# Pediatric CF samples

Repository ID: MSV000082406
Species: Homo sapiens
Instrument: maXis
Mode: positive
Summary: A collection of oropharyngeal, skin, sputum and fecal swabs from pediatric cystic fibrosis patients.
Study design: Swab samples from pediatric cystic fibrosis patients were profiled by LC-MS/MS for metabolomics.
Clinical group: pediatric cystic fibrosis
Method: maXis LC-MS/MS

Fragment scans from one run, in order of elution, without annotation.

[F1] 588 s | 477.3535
>33%:
477.352
<8%:
125.093 / 121.102 / 163.152 / 137.128 / 159.117 / 175.147 / 148.121 / 173.140 / 123.118 / 147.116 / 133.104 / 109.101 / 252.049

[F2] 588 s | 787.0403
>33%:
787.042 / 184.072 / 447.292
8-33%:
117.090 / 186.124 / 505.335 / 175.133 / 233.171 / 621.425 / 784.557 / 389.250 / 679.457 / 302.211 / 244.166

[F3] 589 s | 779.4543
>33%:
779.451 / 175.132 / 117.090
8-33%:
184.074 / 233.172 / 777.555 / 389.252 / 157.121 / 505.332 / 777.505 / 777.440 / 291.208 / 292.222 / 679.451

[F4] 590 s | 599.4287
>33%:
599.428
8-33%:
597.446 / 149.096 / 163.109 / 239.241 / 167.124 / 203.058 / 177.162 / 319.182 / 181.121 / 277.150 / 145.102 / 180.074 / 259.168

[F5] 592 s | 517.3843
>33%:
261.145
8-33%:
517.383 / 262.148 / 235.128
<8%:
515.370 / 163.111 / 233.112 / 191.141 / 316.183 / 109.102 / 159.115 / 205.086 / 237.110 / 483.364

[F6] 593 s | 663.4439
>33%:
663.453
8-33%:
661.471 / 599.429 / 660.501 / 407.199 / 477.365 / 661.421 / 109.105 / 203.168 / 337.104 / 207.101 / 618.501 / 313.288 / 408.241

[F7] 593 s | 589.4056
>33%:
589.404
8-33%:
333.169 / 331.141 / 335.208 / 95.085 / 307.185 / 151.111 / 133.103 / 97.096 / 135.118 / 159.112 / 169.132 / 163.079 / 334.167

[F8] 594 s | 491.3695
>33%:
235.129
8-33%:
236.132 / 491.371 / 489.375 / 109.063 / 209.150
<8%:
159.119 / 233.109 / 207.097 / 158.108 / 117.075 / 135.082 / 149.128 / 118.076

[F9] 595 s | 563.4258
>33%:
307.187 / 561.414 / 255.233
8-33%:
308.196 / 256.232 / 277.136 / 197.160 / 309.184 / 139.075 / 560.396 / 123.047 / 263.253 / 199.172 / 561.521

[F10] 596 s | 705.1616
>33%:
365.139 / 505.332 / 233.172 / 184.071 / 383.205 / 401.213 / 115.074 / 447.287
8-33%:
703.490 / 511.397 / 339.290 / 667.490 / 291.218 / 227.126

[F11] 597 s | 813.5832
>33%:
813.575 / 157.121 / 539.216 / 233.172 / 175.131 / 117.091 / 315.290 / 621.418 / 541.403 / 811.563 / 409.067 / 291.219 / 389.252 / 595.275

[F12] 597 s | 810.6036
>33%:
808.693 / 283.264 / 233.172
8-33%:
175.134 / 117.090 / 157.122 / 563.372 / 808.592 / 262.198 / 807.564 / 184.070 / 807.510 / 810.612 / 291.216

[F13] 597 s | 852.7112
>33%:
283.263 / 852.717
8-33%:
284.261 / 850.628 / 534.385 / 507.403 / 850.544 / 227.124 / 508.404 / 850.683 / 423.322
<8%:
313.230 / 294.225 / 565.438

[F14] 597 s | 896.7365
>33%:
283.262
8-33%:
284.262 / 896.730 / 117.091 / 893.625 / 415.345
<8%:
183.210 / 177.112 / 893.746 / 133.089 / 227.193 / 274.192 / 894.620 / 185.078

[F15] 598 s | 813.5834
>33%:
233.171 / 175.132 / 813.581 / 621.410 / 447.289 / 117.092 / 291.216 / 215.144 / 157.123 / 810.611 / 302.712 / 244.167 / 302.208 / 811.597

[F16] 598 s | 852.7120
>33%:
283.262
8-33%:
284.265 / 852.711
<8%:
509.383 / 133.083 / 849.705 / 184.071 / 850.669 / 277.218 / 693.451 / 832.566 / 415.332 / 507.401 / 177.108

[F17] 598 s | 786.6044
>33%:
184.072
8-33%:
309.279 / 606.540 / 784.597 / 783.581 / 445.226 / 117.089 / 328.319 / 505.343 / 607.554 / 679.457 / 607.518 / 588.528
<8%:
624.549

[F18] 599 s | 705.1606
>33%:
703.474 / 365.134
8-33%:
447.290 / 184.073 / 175.133 / 117.090 / 621.420 / 505.329 / 409.263 / 366.130 / 679.464 / 701.513 / 506.329 / 233.176

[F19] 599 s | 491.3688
>33%:
491.370 / 235.129
8-33%:
147.120 / 489.358 / 131.087 / 233.113 / 153.056
<8%:
209.235 / 252.867 / 191.107 / 488.355 / 181.065 / 97.068 / 207.101

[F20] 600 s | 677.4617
>33%:
365.133 / 677.461
8-33%:
337.104 / 675.457 / 366.138 / 421.218
<8%:
674.525 / 183.103 / 674.495 / 505.350 / 227.129 / 489.363 / 491.361 / 125.095

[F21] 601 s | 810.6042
>33%:
175.131 / 233.174 / 117.091 / 283.262 / 808.685 / 273.186 / 157.121
8-33%:
810.603 / 407.301 / 291.215 / 505.337 / 447.291 / 244.162 / 115.074

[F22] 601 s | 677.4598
>33%:
677.457 / 365.134 / 337.101
8-33%:
421.221 / 675.468 / 489.354 / 211.094 / 131.071 / 338.103 / 366.138
<8%:
367.141 / 109.103 / 161.135 / 505.340

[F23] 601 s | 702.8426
>33%:
175.133 / 679.460 / 371.099 / 117.090 / 215.145 / 233.172 / 447.285 / 157.122 / 699.482 / 223.061 / 563.374 / 297.080 / 355.068 / 356.070

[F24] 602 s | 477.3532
>33%:
477.353
8-33%:
149.130 / 93.069 / 135.116 / 81.069 / 133.102 / 162.132 / 137.133 / 109.102 / 111.083 / 107.087 / 91.057 / 167.139 / 175.149

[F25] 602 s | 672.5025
>33%:
381.228 / 227.126 / 467.374 / 637.470 / 399.239 / 483.367 / 125.096 / 317.163 / 228.130 / 171.098
8-33%:
133.085 / 515.382 / 203.174 / 193.122

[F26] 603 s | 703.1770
>33%:
175.133 / 701.459 / 701.512 / 233.172 / 291.212 / 365.136 / 117.091 / 184.076 / 389.251 / 115.073
8-33%:
447.292 / 699.478 / 157.120 / 337.100

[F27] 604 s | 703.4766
>33%:
703.473
8-33%:
701.469 / 117.090 / 184.073 / 389.243 / 365.136 / 175.130 / 447.287 / 540.467 / 621.416 / 233.179 / 157.120 / 679.460 / 505.336

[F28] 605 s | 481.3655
>33%:
481.365
8-33%:
135.120 / 129.053 / 479.370 / 117.073 / 176.153 / 121.102 / 159.110 / 147.115 / 220.025 / 310.193 / 109.066 / 174.128 / 219.135

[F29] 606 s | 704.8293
>33%:
365.134 / 505.338 / 184.075 / 175.132 / 291.217 / 117.091
8-33%:
233.174 / 157.120 / 563.369 / 701.507 / 447.288 / 234.180 / 389.249 / 564.375

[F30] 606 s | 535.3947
>33%:
535.394 / 533.383
8-33%:
249.105
<8%:
251.123 / 191.108 / 185.125 / 123.077 / 349.179 / 282.272 / 467.387 / 121.062 / 114.062 / 264.272 / 168.145
